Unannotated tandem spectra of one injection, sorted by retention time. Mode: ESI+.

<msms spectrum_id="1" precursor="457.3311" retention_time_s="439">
<mz_values>455.3530 135.0405 191.1772 439.3607 153.0531 439.3185 281.2194 95.0854 149.1341 275.2755</mz_values>
<intensity_values>1.00 0.88 0.79 0.77 0.76 0.72 0.68 0.66 0.62 0.61</intensity_values>
</msms>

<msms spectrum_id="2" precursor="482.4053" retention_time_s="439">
<mz_values>465.3748 482.3999 133.0844 466.3841 153.0903 205.1235 462.3372 185.1299 373.3330 165.1659</mz_values>
<intensity_values>1.00 0.76 0.50 0.50 0.44 0.43 0.40 0.35 0.33 0.32</intensity_values>
</msms>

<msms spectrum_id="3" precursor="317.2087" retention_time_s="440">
<mz_values>317.2078 256.2632 200.1008 163.0851 151.0971 279.2692 315.2705 137.1022 299.2041 253.2538</mz_values>
<intensity_values>1.00 0.09 0.08 0.07 0.07 0.06 0.06 0.06 0.06 0.06</intensity_values>
</msms>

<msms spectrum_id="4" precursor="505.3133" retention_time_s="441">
<mz_values>505.3152 503.3317 108.0876 191.1809 145.0974 471.3476 153.1297 105.0695 225.1134 95.0538</mz_values>
<intensity_values>1.00 0.18 0.13 0.11 0.10 0.09 0.08 0.08 0.08 0.07</intensity_values>
</msms>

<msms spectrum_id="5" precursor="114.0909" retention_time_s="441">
<mz_values>114.0910 90.9985</mz_values>
<intensity_values>1.00 0.09</intensity_values>
</msms>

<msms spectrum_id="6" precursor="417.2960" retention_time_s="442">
<mz_values>417.2958 379.3029 176.1106 415.3331 399.3135 261.1510 304.2049 399.2854 402.3351 175.1121</mz_values>
<intensity_values>1.00 0.15 0.14 0.13 0.12 0.11 0.11 0.11 0.09 0.09</intensity_values>
</msms>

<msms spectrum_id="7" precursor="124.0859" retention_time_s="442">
<mz_values>124.0865 97.0234 108.9977 97.0665</mz_values>
<intensity_values>1.00 0.11 0.03 0.01</intensity_values>
</msms>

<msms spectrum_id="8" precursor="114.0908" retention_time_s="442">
<mz_values>114.0912 97.0646</mz_values>
<intensity_values>1.00 0.11</intensity_values>
</msms>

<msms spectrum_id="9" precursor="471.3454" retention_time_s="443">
<mz_values>471.3425 453.3359 454.3377 455.3568 426.3489 425.3485 383.3345 123.1215 137.1340 247.1710</mz_values>
<intensity_values>1.00 0.68 0.62 0.36 0.34 0.34 0.31 0.28 0.27 0.26</intensity_values>
</msms>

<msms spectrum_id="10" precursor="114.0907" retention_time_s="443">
<mz_values>114.0911 96.0800</mz_values>
<intensity_values>1.00 0.11</intensity_values>
</msms>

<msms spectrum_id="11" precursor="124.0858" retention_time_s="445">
<mz_values>124.0861 95.0907 83.0483 108.0803</mz_values>
<intensity_values>1.00 0.10 0.07 0.03</intensity_values>
</msms>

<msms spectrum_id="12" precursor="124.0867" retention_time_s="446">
<mz_values>124.0883 107.0823</mz_values>
<intensity_values>1.00 0.08</intensity_values>
</msms>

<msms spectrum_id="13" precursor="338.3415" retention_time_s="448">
<mz_values>338.3391 109.0999 95.0887 149.1339 321.3146 275.2705 111.1189 123.0783 165.1609 224.1288</mz_values>
<intensity_values>1.00 0.39 0.23 0.22 0.21 0.20 0.20 0.20 0.19 0.19</intensity_values>
</msms>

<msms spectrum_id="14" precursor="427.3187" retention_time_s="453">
<mz_values>427.3159 381.3167 411.3572 340.2742 229.1561 297.2233 394.3559 363.3221 353.2833 289.1761</mz_values>
<intensity_values>1.00 0.39 0.14 0.12 0.11 0.08 0.08 0.07 0.07 0.07</intensity_values>
</msms>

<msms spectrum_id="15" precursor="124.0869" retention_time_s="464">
<mz_values>124.0862 106.0642</mz_values>
<intensity_values>1.00 0.08</intensity_values>
</msms>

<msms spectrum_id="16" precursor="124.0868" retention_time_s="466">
<mz_values>124.0865 123.0914 123.1202 124.0422 123.0585</mz_values>
<intensity_values>1.00 0.21 0.16 0.09 0.08</intensity_values>
</msms>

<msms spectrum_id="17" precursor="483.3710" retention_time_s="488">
<mz_values>481.3608 445.3661 441.3288 481.2450 465.3708 189.1126 464.3715 239.2373 467.3623 469.3300</mz_values>
<intensity_values>1.00 0.51 0.49 0.47 0.45 0.44 0.43 0.40 0.36 0.36</intensity_values>
</msms>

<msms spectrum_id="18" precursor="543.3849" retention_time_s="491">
<mz_values>543.3864 541.4001 485.3738 147.1184 145.1221 227.1250 510.3823 228.1368 486.3848 256.2398</mz_values>
<intensity_values>1.00 0.14 0.13 0.10 0.10 0.09 0.08 0.08 0.08 0.07</intensity_values>
</msms>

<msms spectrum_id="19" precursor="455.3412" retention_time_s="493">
<mz_values>455.3358 437.3427 453.3303 453.3569 191.1782 189.1678 413.3862 201.1653 453.3456 435.2794</mz_values>
<intensity_values>1.00 0.13 0.12 0.10 0.09 0.08 0.08 0.07 0.07 0.06</intensity_values>
</msms>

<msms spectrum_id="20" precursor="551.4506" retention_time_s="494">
<mz_values>551.4474 133.0845 89.0591 177.1139 313.3120 221.1428 277.1869 134.0894 327.1967 357.3266</mz_values>
<intensity_values>1.00 0.62 0.46 0.26 0.21 0.20 0.19 0.18 0.16 0.15</intensity_values>
</msms>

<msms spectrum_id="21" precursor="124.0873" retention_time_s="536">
<mz_values>124.0868 84.0550</mz_values>
<intensity_values>1.00 0.02</intensity_values>
</msms>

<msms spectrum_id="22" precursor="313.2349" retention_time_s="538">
<mz_values>313.2354 294.1847 247.0851 277.2189 311.2544 149.0298 277.1840 254.1283 211.1151 225.0408</mz_values>
<intensity_values>1.00 0.07 0.06 0.06 0.06 0.05 0.05 0.05 0.05 0.05</intensity_values>
</msms>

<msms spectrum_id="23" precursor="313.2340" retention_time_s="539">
<mz_values>313.2342 311.1493 152.1178 139.9897 111.0832 159.0508 209.1032 247.1721 205.0894 176.1580</mz_values>
<intensity_values>1.00 0.05 0.05 0.05 0.05 0.04 0.04 0.04 0.04 0.04</intensity_values>
</msms>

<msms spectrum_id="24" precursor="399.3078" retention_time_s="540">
<mz_values>399.3081 397.2903 397.3772 95.0847 161.1247 257.2396 333.1994 160.9921 177.0006 299.1592</mz_values>
<intensity_values>1.00 0.06 0.06 0.06 0.05 0.05 0.05 0.05 0.05 0.05</intensity_values>
</msms>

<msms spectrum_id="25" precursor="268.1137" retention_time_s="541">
<mz_values>268.1159 186.1131 172.0956 249.1434 187.1066 151.1116 209.1135 231.1440 101.0614 168.1505</mz_values>
<intensity_values>1.00 0.67 0.47 0.21 0.17 0.11 0.11 0.11 0.11 0.10</intensity_values>
</msms>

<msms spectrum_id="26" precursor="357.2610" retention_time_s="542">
<mz_values>357.2603 355.2821 97.0999 85.0659 207.0672 273.2227 253.1306 338.2156 163.1410 223.2101</mz_values>
<intensity_values>1.00 0.47 0.05 0.05 0.05 0.05 0.04 0.04 0.04 0.04</intensity_values>
</msms>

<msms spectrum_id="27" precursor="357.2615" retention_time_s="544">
<mz_values>357.2598 355.2812 298.1704 106.0685 355.3718 111.1169 84.0059 247.1287 200.1236 313.8078</mz_values>
<intensity_values>1.00 0.39 0.09 0.07 0.05 0.05 0.05 0.04 0.04 0.04</intensity_values>
</msms>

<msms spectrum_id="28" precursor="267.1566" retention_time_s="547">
<mz_values>267.1575 186.1132 172.0944 87.0460 249.1503 162.0840 101.0596 173.0951 207.1332 222.0771</mz_values>
<intensity_values>1.00 0.33 0.22 0.11 0.08 0.08 0.07 0.07 0.06 0.06</intensity_values>
</msms>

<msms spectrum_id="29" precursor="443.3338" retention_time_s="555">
<mz_values>443.3331 441.3015 405.8002 182.1317 335.8144 226.1305 351.7855 411.3577 126.1297 93.0660</mz_values>
<intensity_values>1.00 0.11 0.09 0.09 0.09 0.08 0.07 0.07 0.07 0.07</intensity_values>
</msms>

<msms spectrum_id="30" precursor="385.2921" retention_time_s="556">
<mz_values>385.2903 383.1974 231.2080 335.2100 383.2711 196.1053 187.1454 349.1989 153.1250 216.0686</mz_values>
<intensity_values>1.00 0.15 0.13 0.11 0.11 0.10 0.10 0.10 0.09 0.09</intensity_values>
</msms>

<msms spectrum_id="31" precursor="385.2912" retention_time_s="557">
<mz_values>385.2898 383.2682 227.1331 275.2838 158.0746 287.1280 324.1109 219.1744 203.1752 253.1940</mz_values>
<intensity_values>1.00 0.08 0.07 0.07 0.06 0.06 0.06 0.06 0.06 0.05</intensity_values>
</msms>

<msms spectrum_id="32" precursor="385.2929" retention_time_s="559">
<mz_values>385.2919 316.9570 240.0884 383.2816 383.3049 202.0434 202.1027 317.1729 268.1206 162.1043</mz_values>
<intensity_values>1.00 0.07 0.06 0.06 0.06 0.06 0.05 0.05 0.05 0.05</intensity_values>
</msms>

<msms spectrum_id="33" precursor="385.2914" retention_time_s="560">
<mz_values>385.2928 383.3112 202.1424 337.1422 98.1076 368.1586 247.1258 255.1086 366.3717 314.9854</mz_values>
<intensity_values>1.00 0.14 0.10 0.10 0.09 0.09 0.09 0.08 0.08 0.08</intensity_values>
</msms>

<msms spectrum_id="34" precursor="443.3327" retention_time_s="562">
<mz_values>443.3327 441.3312 97.0687 261.1387 217.0489 121.0994 236.1679 427.3529 81.0674 215.0822</mz_values>
<intensity_values>1.00 0.32 0.15 0.13 0.11 0.11 0.10 0.10 0.09 0.09</intensity_values>
</msms>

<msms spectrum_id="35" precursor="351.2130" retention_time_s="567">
<mz_values>351.2135 333.3029 349.1943 335.2893 334.3006 116.0726 216.1095 252.1291 133.0865 188.0766</mz_values>
<intensity_values>1.00 0.35 0.34 0.22 0.10 0.09 0.09 0.09 0.09 0.08</intensity_values>
</msms>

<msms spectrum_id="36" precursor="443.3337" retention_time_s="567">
<mz_values>443.3342 441.3470 260.2076 441.1765 220.1821 111.1189 216.9286 441.2227 217.0809 358.1868</mz_values>
<intensity_values>1.00 0.17 0.11 0.11 0.10 0.09 0.09 0.09 0.08 0.08</intensity_values>
</msms>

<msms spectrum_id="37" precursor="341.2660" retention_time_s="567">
<mz_values>341.2656 339.2109 272.1067 289.1697 273.0651 301.1471 325.2285 299.3008 307.2287 339.2529</mz_values>
<intensity_values>1.00 0.29 0.24 0.22 0.21 0.21 0.21 0.20 0.20 0.19</intensity_values>
</msms>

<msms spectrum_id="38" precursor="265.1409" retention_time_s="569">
<mz_values>265.1385 207.1471 225.1297 178.0973 98.9855 109.0620 245.0014 262.2990 221.1119 263.1207</mz_values>
<intensity_values>1.00 0.18 0.18 0.15 0.14 0.14 0.14 0.12 0.12 0.12</intensity_values>
</msms>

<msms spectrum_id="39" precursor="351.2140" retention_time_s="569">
<mz_values>351.2128 349.1980 335.2816 333.3006 248.1355 349.1313 151.0918 133.0839 169.1212 295.1189</mz_values>
<intensity_values>1.00 0.47 0.20 0.11 0.10 0.09 0.08 0.07 0.07 0.07</intensity_values>
</msms>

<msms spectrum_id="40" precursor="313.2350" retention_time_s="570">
<mz_values>313.2353 269.1437 271.1729 223.0974 311.1818 151.1143 295.1400 294.1299 302.9680 161.1337</mz_values>
<intensity_values>1.00 0.06 0.05 0.05 0.05 0.05 0.04 0.04 0.04 0.04</intensity_values>
</msms>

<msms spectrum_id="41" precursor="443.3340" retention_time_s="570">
<mz_values>443.3306 115.0787 123.0983 158.9607 162.9989 319.1799 190.1105 441.3145 107.9687 160.0906</mz_values>
<intensity_values>1.00 0.09 0.08 0.08 0.08 0.07 0.07 0.07 0.07 0.07</intensity_values>
</msms>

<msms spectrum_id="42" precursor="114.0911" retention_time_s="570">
<mz_values>114.0916 113.0701</mz_values>
<intensity_values>1.00 0.23</intensity_values>
</msms>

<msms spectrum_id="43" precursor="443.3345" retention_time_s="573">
<mz_values>443.3337 441.3488 383.3800 229.0880 276.0763 151.0436 338.0590 133.0843 207.0990 390.1712</mz_values>
<intensity_values>1.00 0.10 0.09 0.09 0.08 0.07 0.07 0.06 0.06 0.06</intensity_values>
</msms>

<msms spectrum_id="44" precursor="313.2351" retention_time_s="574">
<mz_values>313.2354 227.1154 254.1062 311.2557 209.1268 177.0568 150.1216 282.1644 151.1170 276.2052</mz_values>
<intensity_values>1.00 0.05 0.05 0.05 0.05 0.05 0.05 0.04 0.04 0.04</intensity_values>
</msms>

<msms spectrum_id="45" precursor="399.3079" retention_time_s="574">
<mz_values>399.3090 397.2913 254.1140 83.0865 369.1970 185.8858 265.2477 397.3789 236.1283 329.1378</mz_values>
<intensity_values>1.00 0.04 0.03 0.03 0.03 0.03 0.03 0.03 0.03 0.03</intensity_values>
</msms>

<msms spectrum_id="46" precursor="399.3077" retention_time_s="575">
<mz_values>399.3093 254.0988 397.2859 299.1601 190.1244 226.9595 355.2359 384.2368 172.0917 203.0479</mz_values>
<intensity_values>1.00 0.07 0.04 0.04 0.03 0.03 0.03 0.03 0.03 0.03</intensity_values>
</msms>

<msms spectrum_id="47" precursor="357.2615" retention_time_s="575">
<mz_values>357.2615 355.2834 141.9847 228.0751 355.2059 263.1311 155.1119 179.1101 232.1705 148.9400</mz_values>
<intensity_values>1.00 0.59 0.04 0.03 0.03 0.03 0.03 0.03 0.03 0.03</intensity_values>
</msms>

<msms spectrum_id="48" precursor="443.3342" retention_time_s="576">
<mz_values>443.3336 399.2474 357.1907 397.2202 221.1421 268.0687 278.0651 346.1891 441.2598 184.8842</mz_values>
<intensity_values>1.00 0.09 0.09 0.08 0.08 0.08 0.08 0.07 0.07 0.07</intensity_values>
</msms>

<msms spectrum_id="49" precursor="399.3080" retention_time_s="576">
<mz_values>399.3084 254.0966 397.2938 199.0717 263.1278 300.1648 191.1070 109.1059 279.0670 200.0768</mz_values>
<intensity_values>1.00 0.03 0.03 0.03 0.02 0.02 0.02 0.02 0.02 0.02</intensity_values>
</msms>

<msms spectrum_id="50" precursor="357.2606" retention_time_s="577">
<mz_values>357.2627 355.2805 355.3931 217.0547 243.1570 238.1364 239.0576 355.2000 235.0052 339.3284</mz_values>
<intensity_values>1.00 0.67 0.07 0.06 0.05 0.05 0.05 0.05 0.05 0.05</intensity_values>
</msms>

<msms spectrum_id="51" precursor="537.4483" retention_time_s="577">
<mz_values>537.4478 311.2171 283.1859 117.0879 312.2180 505.3381 521.4412 534.3730 534.4642 246.1578</mz_values>
<intensity_values>1.00 0.42 0.15 0.12 0.09 0.09 0.08 0.08 0.08 0.08</intensity_values>
</msms>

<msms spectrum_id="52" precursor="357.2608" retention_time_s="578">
<mz_values>357.2610 355.2807 338.3391 288.0789 248.1299 109.0996 291.1950 153.0955 252.1260 268.1207</mz_values>
<intensity_values>1.00 0.24 0.05 0.03 0.03 0.03 0.03 0.03 0.03 0.03</intensity_values>
</msms>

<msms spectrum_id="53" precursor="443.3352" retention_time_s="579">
<mz_values>443.3361 441.3294 327.1064 300.1614 378.3401 90.9721 133.0865 423.7765 256.1605 225.1087</mz_values>
<intensity_values>1.00 0.10 0.09 0.09 0.08 0.08 0.08 0.07 0.07 0.07</intensity_values>
</msms>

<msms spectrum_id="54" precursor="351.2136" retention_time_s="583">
<mz_values>351.2145 349.2000 333.2997 333.2115 336.2883 216.1038 252.8715 152.1033 217.0775 281.1365</mz_values>
<intensity_values>1.00 0.34 0.12 0.10 0.09 0.09 0.09 0.08 0.08 0.08</intensity_values>
</msms>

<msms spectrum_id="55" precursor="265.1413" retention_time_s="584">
<mz_values>265.1407 205.1268 247.2226 249.1764 226.1277 249.1412 178.1589 179.1474 249.1080 209.1641</mz_values>
<intensity_values>1.00 0.20 0.19 0.17 0.17 0.15 0.15 0.15 0.13 0.13</intensity_values>
</msms>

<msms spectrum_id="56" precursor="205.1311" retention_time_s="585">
<mz_values>205.1285 101.0604 178.1237 102.0625 173.0770 148.0855 162.0639 88.0755 158.0873 189.0624</mz_values>
<intensity_values>1.00 0.29 0.16 0.15 0.15 0.13 0.13 0.11 0.11 0.11</intensity_values>
</msms>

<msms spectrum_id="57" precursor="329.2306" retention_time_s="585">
<mz_values>329.2303 86.0960 327.2515 203.0791 98.0702 165.1279 189.1225 211.1816 245.8991 189.0897</mz_values>
<intensity_values>1.00 0.17 0.17 0.12 0.11 0.11 0.11 0.11 0.10 0.09</intensity_values>
</msms>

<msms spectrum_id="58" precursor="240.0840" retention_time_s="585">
<mz_values>240.0822 172.0976 185.0925 158.0801 87.0456 184.2064 154.0639 180.0666 109.0997 160.0958</mz_values>
<intensity_values>1.00 0.77 0.24 0.23 0.21 0.19 0.19 0.19 0.16 0.15</intensity_values>
</msms>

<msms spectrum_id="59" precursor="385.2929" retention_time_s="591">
<mz_values>385.2913 214.2551 207.1392 315.2017 326.1166 343.1738 275.1160 173.0509 144.1128 233.0742</mz_values>
<intensity_values>1.00 0.10 0.10 0.09 0.09 0.09 0.08 0.08 0.08 0.08</intensity_values>
</msms>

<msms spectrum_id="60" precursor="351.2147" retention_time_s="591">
<mz_values>351.2142 349.1944 335.2833 151.0968 217.0966 195.1218 333.1949 152.1109 333.2912 89.0597</mz_values>
<intensity_values>1.00 0.41 0.23 0.19 0.18 0.16 0.16 0.15 0.15 0.14</intensity_values>
</msms>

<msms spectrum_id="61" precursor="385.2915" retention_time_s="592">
<mz_values>385.2932 383.2903 97.0678 171.0974 166.0667 316.1223 199.1517 192.0701 215.1725 108.0783</mz_values>
<intensity_values>1.00 0.12 0.10 0.09 0.08 0.08 0.07 0.07 0.07 0.07</intensity_values>
</msms>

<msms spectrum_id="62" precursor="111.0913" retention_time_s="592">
<mz_values>111.0914 83.0574</mz_values>
<intensity_values>1.00 0.11</intensity_values>
</msms>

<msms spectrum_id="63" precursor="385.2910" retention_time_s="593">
<mz_values>385.2927 383.2814 383.2141 142.1006 299.0874 257.1667 221.1417 254.0994 383.3280 338.3509</mz_values>
<intensity_values>1.00 0.10 0.09 0.09 0.08 0.08 0.07 0.07 0.06 0.06</intensity_values>
</msms>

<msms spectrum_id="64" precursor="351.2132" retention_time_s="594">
<mz_values>351.2150 349.1902 333.3006 151.0982 292.1589 335.2780 293.1622 216.9204 217.0837 158.9606</mz_values>
<intensity_values>1.00 0.36 0.15 0.14 0.14 0.12 0.12 0.12 0.10 0.10</intensity_values>
</msms>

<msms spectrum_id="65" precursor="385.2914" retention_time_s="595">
<mz_values>385.2937 383.3113 383.2754 162.9991 383.1970 154.0934 136.0755 245.0798 86.0996 383.1581</mz_values>
<intensity_values>1.00 0.12 0.11 0.10 0.09 0.09 0.08 0.08 0.08 0.08</intensity_values>
</msms>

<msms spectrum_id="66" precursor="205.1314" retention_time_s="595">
<mz_values>205.1343 144.0993 187.0938 149.0977 90.9779 136.0105 122.0836 101.0618 165.0078 147.0896</mz_values>
<intensity_values>1.00 0.40 0.32 0.31 0.25 0.20 0.19 0.18 0.18 0.17</intensity_values>
</msms>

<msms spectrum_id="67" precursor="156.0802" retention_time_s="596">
<mz_values>156.0802 137.1070 99.0906 138.1028</mz_values>
<intensity_values>1.00 0.07 0.06 0.04</intensity_values>
</msms>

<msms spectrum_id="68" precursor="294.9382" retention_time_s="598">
<mz_values>226.9528 158.9640 90.9759 254.0995 253.1561 137.0954 262.0485 161.0832 172.0948 209.1035</mz_values>
<intensity_values>1.00 0.49 0.42 0.17 0.15 0.15 0.14 0.14 0.14 0.13</intensity_values>
</msms>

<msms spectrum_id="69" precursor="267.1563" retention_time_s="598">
<mz_values>267.1586 186.1129 187.1115 172.1009 184.1630 184.1172 249.1446 208.1387 84.0423 164.0795</mz_values>
<intensity_values>1.00 0.51 0.35 0.31 0.25 0.24 0.23 0.22 0.21 0.20</intensity_values>
</msms>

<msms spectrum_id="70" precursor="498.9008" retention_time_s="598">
<mz_values>226.9514 158.9646 362.9230 90.9740 267.1591 265.1406 251.1305 497.3823 294.9309 379.2298</mz_values>
<intensity_values>1.00 0.59 0.51 0.35 0.31 0.26 0.22 0.22 0.21 0.21</intensity_values>
</msms>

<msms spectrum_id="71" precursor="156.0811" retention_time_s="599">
<mz_values>156.0795 115.9634 138.9828 133.9711 131.9789 127.1097 139.0719 97.0628 137.9231 116.0813</mz_values>
<intensity_values>1.00 0.43 0.16 0.16 0.15 0.15 0.14 0.14 0.10 0.09</intensity_values>
</msms>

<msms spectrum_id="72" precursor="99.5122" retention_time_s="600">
<mz_values>88.0034 97.0093 98.0066 89.0014 87.0047 96.0097 88.0233 79.0183 79.9960 82.0170</mz_values>
<intensity_values>1.00 0.96 0.42 0.39 0.26 0.22 0.15 0.13 0.12 0.11</intensity_values>
</msms>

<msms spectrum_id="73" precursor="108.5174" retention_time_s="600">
<mz_values>98.0132 96.0104 87.0041 97.0334 106.0173 89.0081 95.0113 99.0148 105.0146 77.9974</mz_values>
<intensity_values>1.00 0.32 0.31 0.12 0.11 0.10 0.10 0.09 0.09 0.09</intensity_values>
</msms>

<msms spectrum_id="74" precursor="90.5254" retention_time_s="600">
<mz_values>88.0228 79.0169 88.0038 87.0041 89.0213 79.9934 83.9949 83.9348 77.0131 78.9301</mz_values>
<intensity_values>1.00 0.66 0.39 0.33 0.11 0.10 0.10 0.09 0.07 0.07</intensity_values>
</msms>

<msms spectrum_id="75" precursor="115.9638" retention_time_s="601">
<mz_values>115.9644 110.0215 86.9429 98.9620 74.9381 96.9707 97.9678 97.9914 97.9501 105.0085</mz_values>
<intensity_values>1.00 0.25 0.23 0.19 0.18 0.18 0.17 0.17 0.17 0.16</intensity_values>
</msms>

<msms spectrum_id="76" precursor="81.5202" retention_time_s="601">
<mz_values>79.0169 79.5195 80.0190 78.4557</mz_values>
<intensity_values>1.00 0.12 0.12 0.04</intensity_values>
</msms>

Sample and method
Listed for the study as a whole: Homo sapiens, environmental samples
Mass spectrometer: maXis
Preparation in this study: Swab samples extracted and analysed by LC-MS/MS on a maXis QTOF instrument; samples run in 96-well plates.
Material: house wall surface
Study: Amazon skin and environmental samples
